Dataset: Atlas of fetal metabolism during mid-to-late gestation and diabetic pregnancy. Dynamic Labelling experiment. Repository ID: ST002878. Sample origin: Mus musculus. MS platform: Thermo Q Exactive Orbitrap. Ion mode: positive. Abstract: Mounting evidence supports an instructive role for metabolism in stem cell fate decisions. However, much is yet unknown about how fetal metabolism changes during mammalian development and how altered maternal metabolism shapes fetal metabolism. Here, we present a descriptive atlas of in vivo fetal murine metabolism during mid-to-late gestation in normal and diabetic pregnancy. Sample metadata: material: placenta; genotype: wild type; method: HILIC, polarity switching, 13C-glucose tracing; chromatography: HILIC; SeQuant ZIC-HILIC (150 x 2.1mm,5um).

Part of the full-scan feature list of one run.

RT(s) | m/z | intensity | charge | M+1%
1409 | 387.1608 | 5.0e3 | - | -
1409 | 246.1332 | 3.5e3 | - | -
1409 | 90.0554 | 3.3e3 | - | -
1412 | 647.4572 | 1.0e4 | 1 | 48
1412 | 512.5025 | 6.0e3 | - | -
1412 | 139.9877 | 4.0e3 | - | -
1412 | 126.1025 | 3.8e3 | - | -
1412 | 277.0943 | 3.1e3 | - | -
1412 | 147.1167 | 2.6e3 | - | -
1419 | 313.2841 | 1.2e4 | - | -
1419 | 207.1854 | 1.1e4 | - | -
1419 | 355.3673 | 5.0e3 | - | -
1419 | 241.2157 | 2.8e3 | - | -
1419 | 426.8829 | 2.4e3 | - | -
1422 | 112.1081 | 2.6e4 | - | -
1422 | 154.0531 | 5.6e3 | - | -
1422 | 177.0907 | 2.9e3 | - | -
1422 | 184.0014 | 2.5e3 | - | -
1425 | 162.0759 | 2.7e3 | - | -
1429 | 328.2949 | 4.0e3 | - | -
1429 | 224.0913 | 2.8e3 | - | -
1429 | 294.1329 | 2.7e3 | - | -
1429 | 87.0445 | 2.3e3 | - | -
1432 | 540.5335 | 4.0e3 | - | -
1432 | 194.9971 | 3.5e3 | - | -
1432 | 254.1744 | 2.8e3 | - | -
1432 | 295.1648 | 2.8e3 | - | -
1435 | 413.0121 | 4.0e4 | 1 | 23
1435 | 513.9439 | 5.3e3 | - | -
1435 | 495.9331 | 5.1e3 | - | -
1435 | 327.3360 | 4.5e3 | - | -
1435 | 217.1583 | 4.0e3 | - | -
1435 | 242.2836 | 3.9e3 | - | -
1435 | 166.1224 | 3.4e3 | - | -
1435 | 272.2577 | 3.3e3 | - | -
1435 | 251.2001 | 3.1e3 | - | -
1435 | 112.1237 | 3.0e3 | - | -
1435 | 178.0352 | 2.8e3 | - | -
1438 | 446.9995 | 7.2e3 | - | -
1438 | 187.0963 | 3.3e3 | - | -
1438 | 150.0911 | 2.9e3 | - | -
1438 | 405.1710 | 2.6e3 | - | -
1442 | 98.0716 | 3.4e3 | - | -
1442 | 505.2193 | 2.7e3 | - | -
1445 | 112.1083 | 3.2e4 | - | -
1445 | 448.9995 | 6.2e3 | - | -
1445 | 299.1595 | 2.7e3 | - | -
1445 | 195.1742 | 2.6e3 | - | -
1445 | 194.1289 | 2.6e3 | - | -
1445 | 197.1169 | 2.6e3 | - | -
1445 | 194.0979 | 2.3e3 | - | -
1449 | 96.0448 | 3.7e3 | - | -
1449 | 188.1280 | 2.7e3 | - | -
1452 | 282.2056 | 3.7e3 | - | -
1452 | 132.0767 | 3.3e3 | - | -
1455 | 182.1174 | 3.7e3 | - | -
1455 | 249.1845 | 2.6e3 | - | -
1459 | 112.1089 | 3.6e4 | - | -
1459 | 141.1021 | 4.5e3 | - | -
1459 | 591.9207 | 3.0e3 | - | -
1459 | 461.9457 | 2.9e3 | - | -
1462 | 538.0114 | 3.7e3 | - | -
1462 | 195.1127 | 3.0e3 | - | -
1462 | 277.1791 | 2.9e3 | - | -
1462 | 246.2420 | 2.9e3 | - | -
1462 | 130.0651 | 2.9e3 | - | -
1462 | 277.1065 | 2.7e3 | - | -
1462 | 168.0651 | 2.5e3 | - | -
1465 | 109.1015 | 5.4e4 | - | -
1465 | 299.3051 | 4.0e3 | - | -
1465 | 482.4036 | 3.4e3 | - | -
1465 | 224.0913 | 3.3e3 | - | -
1465 | 388.2106 | 3.3e3 | - | -
1465 | 253.2156 | 2.8e3 | - | -
1465 | 252.0484 | 2.8e3 | - | -
1465 | 213.1480 | 2.6e3 | - | -
1468 | 173.0919 | 3.7e3 | - | -
1468 | 284.1678 | 3.4e3 | - | -
1468 | 155.1176 | 3.4e3 | - | -
1468 | 169.0720 | 3.3e3 | - | -
1468 | 141.0657 | 2.6e3 | - | -
1472 | 179.1064 | 3.0e3 | - | -
1472 | 165.1271 | 2.5e3 | - | -
1475 | 95.0859 | 9.2e4 | - | -
1475 | 112.1083 | 3.9e4 | - | -
1475 | 296.2576 | 2.7e3 | - | -
1478 | 101.0713 | 3.1e3 | - | -
1478 | 526.4296 | 3.1e3 | - | -
1478 | 129.0910 | 2.9e3 | - | -
1478 | 537.1641 | 2.8e3 | - | -
1482 | 250.9995 | 4.1e3 | - | -
1482 | 285.1801 | 3.9e3 | - | -
1482 | 213.1844 | 3.8e3 | - | -
1482 | 227.0909 | 3.3e3 | - | -
1482 | 96.0448 | 3.1e3 | - | -
1482 | 617.9167 | 2.8e3 | - | -
1485 | 109.1015 | 5.1e4 | - | -
1485 | 212.0791 | 5.7e3 | - | -
1485 | 88.0220 | 3.2e3 | - | -
1485 | 271.2260 | 2.9e3 | - | -
1485 | 176.1067 | 2.6e3 | - | -
1485 | 253.1542 | 2.3e3 | - | -
1488 | 79.0242 | 6.8e3 | - | -
1488 | 131.0814 | 2.5e3 | - | -
1492 | 340.3201 | 3.7e3 | - | -
1492 | 284.1486 | 2.7e3 | - | -
1492 | 249.1844 | 2.6e3 | - | -
1492 | 184.1329 | 2.6e3 | - | -
1492 | 390.9627 | 2.4e3 | - | -
1495 | 158.0963 | 3.4e3 | - | -
1495 | 133.0859 | 2.3e3 | - | -
1498 | 212.0807 | 5.0e3 | - | -
1498 | 178.0352 | 2.9e3 | - | -
1498 | 134.0712 | 2.8e3 | - | -
1502 | 186.1487 | 3.4e3 | - | -
1502 | 148.1118 | 3.1e3 | - | -
1502 | 224.1275 | 2.9e3 | - | -
1505 | 318.1691 | 3.2e3 | - | -
1505 | 108.0447 | 2.9e3 | - | -
1505 | 417.9556 | 2.3e3 | - | -
1508 | 109.1015 | 5.3e4 | - | -
1508 | 112.1214 | 4.0e3 | - | -
1508 | 438.1781 | 2.9e3 | - | -
1508 | 181.0857 | 2.6e3 | - | -
1508 | 167.1177 | 2.3e3 | - | -
1512 | 95.0859 | 9.6e4 | - | -
1512 | 141.1384 | 3.8e3 | - | -
1512 | 299.1595 | 2.9e3 | - | -
1512 | 195.1127 | 2.8e3 | - | -
1512 | 246.2420 | 2.3e3 | - | -
1515 | 95.0607 | 6.6e4 | - | -
1515 | 230.2474 | 3.1e4 | 1 | 15
1515 | 304.2992 | 5.2e3 | - | -
1515 | 206.0891 | 3.8e3 | - | -
1515 | 214.9835 | 3.4e3 | - | -
1515 | 202.1070 | 2.5e3 | - | -
1518 | 141.0657 | 3.3e3 | - | -
1518 | 283.1737 | 2.6e3 | - | -
1522 | 112.1231 | 5.3e3 | - | -
1522 | 166.1225 | 3.2e3 | - | -
1525 | 348.9055 | 3.0e3 | - | -
1525 | 207.1742 | 2.2e3 | - | -
1529 | 81.0259 | 2.9e3 | - | -
1529 | 143.0702 | 2.7e3 | - | -
1532 | 246.1330 | 3.7e3 | - | -
1532 | 253.1792 | 3.3e3 | - | -
1532 | 242.2836 | 3.3e3 | - | -
1532 | 238.1543 | 3.3e3 | - | -
1532 | 115.0504 | 3.2e3 | - | -
1532 | 83.0860 | 3.1e3 | - | -
1532 | 277.1065 | 2.4e3 | - | -
1535 | 95.0859 | 9.6e4 | - | -
1535 | 112.1278 | 4.9e3 | - | -
1535 | 150.1123 | 3.9e3 | - | -
1535 | 163.0388 | 3.0e3 | - | -
1535 | 197.1169 | 2.8e3 | - | -
1535 | 537.1647 | 2.8e3 | - | -
1535 | 217.1585 | 2.7e3 | - | -
1535 | 168.1129 | 2.6e3 | - | -
1535 | 213.1479 | 2.6e3 | - | -
1535 | 340.3199 | 2.3e3 | - | -
1535 | 526.4292 | 2.3e3 | - | -
1538 | 318.1538 | 3.7e3 | - | -
1538 | 99.0807 | 3.7e3 | - | -
1538 | 149.0960 | 3.6e3 | - | -
1538 | 284.1679 | 3.5e3 | - | -
1538 | 123.0666 | 3.5e3 | - | -
1538 | 155.0813 | 3.2e3 | - | -
1542 | 112.1081 | 4.6e4 | 1 | 7
1542 | 294.1327 | 3.2e3 | - | -
1542 | 251.2001 | 2.7e3 | - | -
1542 | 241.2158 | 2.7e3 | - | -
1542 | 254.1744 | 2.4e3 | - | -
1542 | 275.2575 | 2.2e3 | - | -
1542 | 157.1221 | 2.2e3 | - | -
1545 | 95.0607 | 7.5e4 | - | -
1545 | 202.2162 | 1.9e4 | - | -
1545 | 212.1275 | 3.4e3 | - | -
1545 | 198.1235 | 3.3e3 | - | -
1545 | 153.0657 | 2.9e3 | - | -
1548 | 95.0859 | 9.6e4 | - | -
1548 | 232.1175 | 4.4e3 | - | -
1548 | 228.2681 | 3.7e3 | - | -
1548 | 218.1020 | 3.2e3 | - | -
1548 | 132.0766 | 2.8e3 | - | -
1552 | 130.0320 | 3.4e3 | - | -
1552 | 392.2864 | 3.0e3 | - | -
1552 | 113.0962 | 2.8e3 | - | -
1552 | 276.1872 | 2.7e3 | - | -
1552 | 174.1123 | 2.6e3 | - | -
1552 | 336.3251 | 2.3e3 | - | -
1555 | 187.0963 | 3.4e3 | - | -
1555 | 150.0912 | 2.9e3 | - | -
1555 | 214.1070 | 2.4e3 | - | -
1558 | 195.1127 | 3.2e3 | - | -
1561 | 109.1015 | 4.7e4 | - | -
1561 | 112.1083 | 4.4e4 | - | -
1561 | 388.2103 | 2.9e3 | - | -
1561 | 81.0259 | 2.9e3 | - | -
1565 | 95.0859 | 1.0e5 | - | -
